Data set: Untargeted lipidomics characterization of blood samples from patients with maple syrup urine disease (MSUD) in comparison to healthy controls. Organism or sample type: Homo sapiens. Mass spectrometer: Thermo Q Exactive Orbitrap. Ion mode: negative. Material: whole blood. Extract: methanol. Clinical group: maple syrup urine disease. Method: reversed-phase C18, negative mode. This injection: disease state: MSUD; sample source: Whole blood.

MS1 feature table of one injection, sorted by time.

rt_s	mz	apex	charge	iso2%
155	361.296	5.2e4	-	-
155	282.244	3.7e4	-	-
155	836.509	1.8e4	-	-
155	658.490	1.6e4	-	-
155	646.409	1.4e4	-	-
155	283.228	1.3e4	-	-
155	215.165	1.2e4	-	-
156	429.337	7.2e4	1	-
156	495.406	6.9e4	1	-
156	620.430	2.2e4	-	-
156	727.456	2.1e4	-	-
156	355.322	2.0e4	-	-
156	839.528	1.8e4	-	-
156	343.286	1.7e4	-	-
156	451.380	1.4e4	-	-
156	475.322	1.3e4	-	-
156	567.006	1.3e4	-	-
156	200.858	1.2e4	-	-
156	788.508	6.6e4	1	-
156	403.307	3.7e4	-	-
156	493.353	2.6e4	-	-
156	893.541	2.2e4	-	-
156	683.474	1.8e4	-	-
156	785.480	1.8e4	-	-
156	572.372	1.6e4	-	-
156	151.086	9.9e3	-	-
156	866.519	6.7e4	-	-
156	446.331	3.5e4	-	-
156	381.338	3.0e4	-	-
156	634.409	2.9e4	-	-
156	520.393	1.7e4	-	-
156	383.353	1.6e4	-	-
156	393.172	1.5e4	-	-
157	1190.585	5.2e4	1	-
157	1206.581	2.9e4	1	-
157	427.054	1.3e4	-	-
158	610.409	1.7e5	1	-
158	423.385	5.4e4	-	-
158	894.607	3.1e4	-	-
158	429.051	2.2e4	-	-
158	744.483	1.9e4	-	-
158	343.213	1.6e4	-	-
158	578.487	1.5e4	-	-
158	333.280	1.6e5	1	-
158	415.322	1.6e5	1	-
158	473.283	9.2e4	-	-
158	834.551	3.7e4	-	-
158	816.504	3.6e4	1	-
158	1063.528	3.3e4	-	-
158	867.523	3.1e4	-	-
158	463.012	2.8e4	-	-
158	516.346	2.4e4	-	-
158	431.048	1.6e4	-	-
158	289.129	1.4e4	-	-
158	141.018	1.3e4	-	-
158	291.200	1.1e4	-	-
158	728.895	6.8e4	2	-
158	697.490	4.6e4	-	-
158	331.285	1.6e4	-	-
158	172.141	1.3e4	-	-
159	242.176	6.5e4	-	-
159	932.587	5.1e4	1	-
159	618.415	3.9e4	-	-
159	396.218	2.9e4	-	-
159	478.330	2.6e4	-	-
159	202.029	2.5e4	-	-
159	467.232	1.7e4	-	-
160	903.463	1.4e5	2	-
160	830.519	1.2e5	1	-
160	461.116	5.4e4	-	-
160	892.591	5.1e4	-	-
160	810.493	4.9e4	1	-
160	838.523	3.4e4	-	-
160	409.369	2.9e4	-	-
160	844.533	1.7e5	1	-
160	868.534	1.4e5	1	-
160	479.374	1.4e5	-	-
160	787.497	9.0e4	-	-
160	527.395	9.0e4	-	-
160	201.076	7.7e4	-	-
160	281.241	5.0e4	-	-
160	731.487	4.7e4	-	-
160	299.149	4.5e4	-	-
160	227.092	4.0e4	-	-
160	417.211	3.0e4	-	-
160	217.108	2.9e4	-	-
160	169.122	1.7e4	-	-
161	757.657	1.8e5	1	24
161	671.521	1.7e5	1	-
161	341.223	1.4e5	-	-
161	447.270	1.4e5	-	-
161	368.242	1.3e5	-	-
161	895.772	1.3e5	-	-
161	1010.566	1.2e5	1	-
161	539.504	1.1e5	1	-
161	1072.816	1.1e5	1	-
161	295.207	9.6e4	-	-
161	199.133	9.5e4	-	-
161	441.253	9.0e4	-	-
161	459.226	8.9e4	-	-
161	435.348	8.8e4	-	-
161	649.526	8.5e4	-	-
161	397.369	8.1e4	-	-
161	460.225	6.5e4	-	-
161	898.433	5.2e4	-	-
161	241.180	5.1e4	-	-
161	443.243	5.0e4	-	-
161	561.487	4.9e4	-	-
161	273.098	4.5e4	-	-
161	896.566	4.4e4	-	-
161	392.284	4.0e4	-	-
161	345.282	3.9e4	-	-
161	497.168	3.1e4	-	-
161	236.977	2.8e4	-	-
161	141.091	2.7e4	-	-
162	343.285	1.6e5	-	-
162	329.270	1.2e5	-	-
162	473.219	1.0e5	1	-
162	445.372	9.6e4	-	-
162	257.103	8.9e4	-	-
162	687.460	7.7e4	-	-
162	575.468	7.2e4	1	-
162	245.103	7.0e4	-	-
162	795.502	5.6e4	-	-
162	429.213	5.1e4	-	-
162	856.534	4.7e4	-	-
162	173.045	4.4e4	-	-
162	858.550	4.0e4	-	-
162	471.263	3.7e4	-	-
162	299.259	3.6e4	-	-
162	551.198	3.5e4	-	-
162	485.348	3.5e4	-	-
162	200.173	2.9e4	-	-
162	245.139	2.8e4	-	-
162	146.023	1.6e4	-	-
162	162.048	1.5e4	-	-
162	870.550	1.3e5	-	-
162	145.086	3.4e4	-	-
162	768.483	3.4e4	-	-
162	139.006	2.6e4	-	-
162	172.105	2.5e4	-	-
162	149.060	2.3e4	-	-
162	197.154	2.1e4	-	-
162	389.290	9.2e4	-	-
162	916.592	7.9e4	1	-
162	477.358	7.3e4	-	-
162	840.539	6.7e4	1	-
162	917.540	6.4e4	1	-
162	832.534	6.1e4	-	-
162	297.047	4.4e4	-	-
163	641.573	1.4e5	-	-
163	540.272	1.2e5	-	-
163	821.435	5.5e4	-	-
163	468.289	5.0e4	-	-
163	529.391	4.1e4	-	-
163	241.144	2.8e4	-	-
163	730.467	2.7e4	-	-
163	355.286	2.5e4	-	-
163	159.974	1.2e5	-	-
163	470.261	1.1e5	-	-
163	407.265	9.0e4	-	-
163	871.554	7.6e4	-	-
163	743.900	6.0e4	-	-
163	156.980	5.8e4	-	-
163	211.133	4.9e4	-	-
163	596.430	4.6e4	1	-
163	862.582	3.8e4	-	-
163	391.283	3.8e4	-	-
163	255.247	3.5e4	-	-
163	343.212	2.5e4	-	-
163	287.150	1.9e4	-	-
163	163.060	1.4e4	-	-
164	403.264	1.5e5	1	-
164	146.965	6.8e4	-	-
164	848.508	6.3e4	1	-
164	403.307	5.9e4	-	-
164	703.503	4.5e4	-	-
164	255.219	4.4e4	-	-
164	639.576	4.2e4	-	-
164	393.278	4.0e4	-	-
164	622.446	3.8e4	-	-
164	914.576	3.6e4	-	-
164	287.114	3.0e4	-	-
164	1165.686	2.7e4	-	-
164	283.029	2.7e4	-	-
164	315.145	2.3e4	-	-
164	758.498	2.3e4	-	-
164	425.185	1.9e4	-	-
164	529.427	1.8e4	-	-
165	1123.675	1.6e5	1	25
165	802.525	1.2e5	1	-
165	842.556	6.6e4	-	-
165	725.522	6.0e4	1	-
165	801.512	4.0e4	-	-
165	569.406	3.2e4	-	-
165	459.349	2.9e4	-	-
165	361.278	2.9e4	-	-
165	744.483	2.3e4	-	-
165	492.346	1.8e5	1	-
165	937.485	1.3e5	1	-
165	913.485	7.7e4	1	-
165	766.478	7.4e4	-	-
165	899.531	3.4e4	-	-
165	756.484	3.3e4	-	-
165	408.268	2.9e4	-	-
165	765.541	2.8e4	-	-
165	689.477	2.3e4	-	-
165	291.200	2.1e4	-	-
165	395.353	1.7e4	-	-
166	467.287	1.5e5	-	-
166	555.443	5.8e4	-	-
166	901.545	5.0e4	1	-
166	756.908	3.8e4	2	-
166	457.317	1.9e4	-	-
166	770.498	1.7e5	1	-
166	850.524	1.5e5	1	-
166	742.444	1.0e5	1	-
166	1099.044	9.8e4	1	-
166	524.277	9.1e4	1	-
166	383.353	6.4e4	-	-
166	805.440	6.2e4	1	-
166	518.361	5.7e4	-	-
166	474.363	5.6e4	-	-
166	564.344	5.0e4	-	-
166	346.177	3.9e4	-	-
166	1102.018	3.8e4	-	-
166	898.582	3.7e4	-	-
166	495.442	1.8e4	-	-
166	786.529	1.5e4	-	-
167	469.245	1.8e5	2	-
167	1149.690	1.4e5	1	-
167	335.296	1.3e5	1	-
167	792.494	1.2e5	-	-
167	411.385	1.2e5	1	-
167	797.517	1.1e5	-	-
167	800.508	8.1e4	-	-
167	1196.077	3.2e4	2	-
167	784.514	2.9e4	-	-
167	917.479	1.3e5	2	-
167	508.282	1.2e5	1	-
167	963.501	7.5e4	1	-
167	1123.047	7.3e4	2	-
167	477.359	6.5e4	-	-
167	939.498	5.3e4	-	-
167	750.484	3.4e4	-	-
167	789.445	3.3e4	-	-
167	714.474	3.2e4	-	-
167	455.353	2.6e4	-	-
167	423.385	2.5e4	-	-
167	378.242	1.8e4	-	-
168	749.545	5.6e4	-	-
168	255.222	4.3e4	-	-
168	970.492	6.8e4	2	-
168	553.375	4.3e4	-	-
168	475.246	4.1e4	-	-
168	465.359	2.2e4	-	-
168	713.477	2.2e4	-	-
169	804.542	8.4e4	1	-
169	1117.047	6.5e4	-	-
169	804.485	4.9e4	1	-
169	323.295	4.2e4	-	-
169	740.488	4.0e4	-	-
169	818.555	3.4e4	-	-
169	331.285	2.5e4	-	-
169	717.520	2.3e4	-	-
169	811.533	2.2e4	-	-
169	301.166	1.8e4	-	-
170	635.074	1.7e5	-	-
170	812.518	1.7e5	1	-
170	633.438	6.3e4	-	-
170	171.065	6.1e4	-	-
170	465.431	5.2e4	-	-
170	1158.044	5.0e4	-	-
170	880.572	3.7e4	1	-
170	610.396	3.2e4	-	-
170	1125.058	3.1e4	-	-
170	157.050	2.9e4	-	-
170	711.346	1.9e4	-	-
170	214.152	1.8e4	-	-
170	1155.070	1.3e5	1	-
170	596.334	9.0e4	-	-
170	774.529	7.8e4	1	-
170	775.563	3.6e4	-	-
170	915.502	3.6e4	-	-
170	747.530	3.6e4	-	-
170	878.497	2.8e4	-	-
170	341.270	2.6e4	-	-
170	585.399	2.0e4	-	-
170	407.188	1.8e4	-	-
171	457.247	1.2e5	2	-
171	787.926	9.3e4	2	-
171	824.545	6.9e4	1	-
171	459.349	2.5e4	-	-
171	768.519	2.4e4	-	-
171	185.045	2.2e4	-	-
171	778.503	8.1e4	-	-
171	899.650	5.5e4	1	-
171	631.483	4.7e4	-	-
171	243.160	2.2e4	-	-
171	202.987	1.8e4	-	-
172	165.040	1.6e5	-	-
172	858.586	1.5e5	1	-
172	780.483	7.9e4	1	-
172	852.480	6.7e4	-	-
172	826.561	6.1e4	1	-
172	494.255	5.0e4	2	-
172	577.484	4.7e4	-	-
172	481.302	3.8e4	-	-
172	255.247	3.6e4	-	-
172	882.585	3.4e4	-	-
172	301.129	2.4e4	-	-
172	240.059	2.1e4	-	-
172	313.239	1.7e4	-	-
173	621.437	1.2e5	-	-
173	730.503	1.2e5	-	-
173	941.518	7.4e4	1	-
173	900.598	7.2e4	1	-
173	987.498	6.7e4	1	-
173	1188.092	6.4e4	-	-
173	185.081	5.8e4	-	-
173	752.487	5.3e4	-	-
173	159.065	5.2e4	-	-
173	763.561	4.7e4	-	-
173	461.364	4.5e4	-	-
173	770.535	3.5e4	-	-
173	1285.080	3.0e4	-	-
173	828.575	2.6e4	-	-
173	509.261	2.1e4	-	-
173	756.518	1.8e5	1	-
173	495.262	1.3e5	2	-
173	1185.118	9.4e4	1	-
173	824.508	7.7e4	-	-
173	657.497	7.0e4	-	-
173	728.488	6.4e4	1	-
173	742.504	4.1e4	-	-
173	717.520	4.0e4	-	-
173	828.482	4.0e4	1	-
173	756.483	3.8e4	-	-
173	717.451	3.1e4	-	-
173	991.532	3.1e4	-	-
173	485.003	2.7e4	-	-
173	597.437	1.9e4	-	-
174	431.139	1.3e5	-	-
174	793.572	1.1e5	-	-
174	650.477	9.8e4	1	-
174	1177.721	9.7e4	-	-
174	393.299	9.0e4	-	-
174	443.248	6.2e4	-	-
174	667.435	6.0e4	-	-
174	624.461	5.1e4	-	-
174	813.540	4.0e4	-	-
174	804.520	3.6e4	-	-
174	486.453	3.5e4	-	-
174	808.550	3.3e4	-	-
174	403.000	2.9e4	-	-
174	844.570	2.8e4	-	-
174	236.992	2.7e4	-	-
174	714.508	2.5e4	-	-
174	373.295	2.2e4	-	-
174	345.156	2.1e4	-	-
174	816.578	2.0e4	-	-
174	298.247	2.0e4	-	-
175	643.435	1.3e5	1	-
175	336.327	9.9e4	-	-
175	158.938	8.9e4	-	-
175	168.988	6.8e4	-	-
175	212.979	3.7e4	-	-
175	165.018	2.3e4	-	-
175	393.172	2.2e4	-	-
175	255.124	2.2e4	-	-
175	929.698	2.1e4	-	-
175	215.165	1.9e4	-	-
175	881.519	1.3e5	1	-
175	769.503	9.9e4	-	-
175	614.359	6.2e4	1	-
175	239.096	5.4e4	-	-
175	287.994	3.6e4	-	-
175	225.113	3.4e4	-	-
175	522.323	3.2e4	-	-
175	161.099	3.0e4	-	-
175	411.385	2.9e4	-	-
175	271.119	2.7e4	-	-
175	183.065	2.7e4	-	-
175	213.076	2.6e4	-	-
175	859.654	2.5e4	-	-
175	429.213	2.2e4	-	-
176	546.393	6.1e4	-	-
176	907.535	6.0e4	1	-
176	968.532	3.3e4	-	-
176	349.311	2.7e4	-	-
176	270.216	2.1e4	-	-
176	134.893	1.8e5	-	-
176	236.078	1.2e5	-	-
176	743.467	1.0e5	1	-
176	757.551	1.0e5	-	-
176	732.482	7.9e4	1	-
176	616.471	7.7e4	-	-
176	1153.090	6.7e4	-	-
176	505.333	6.7e4	1	-
176	150.001	3.7e4	-	-
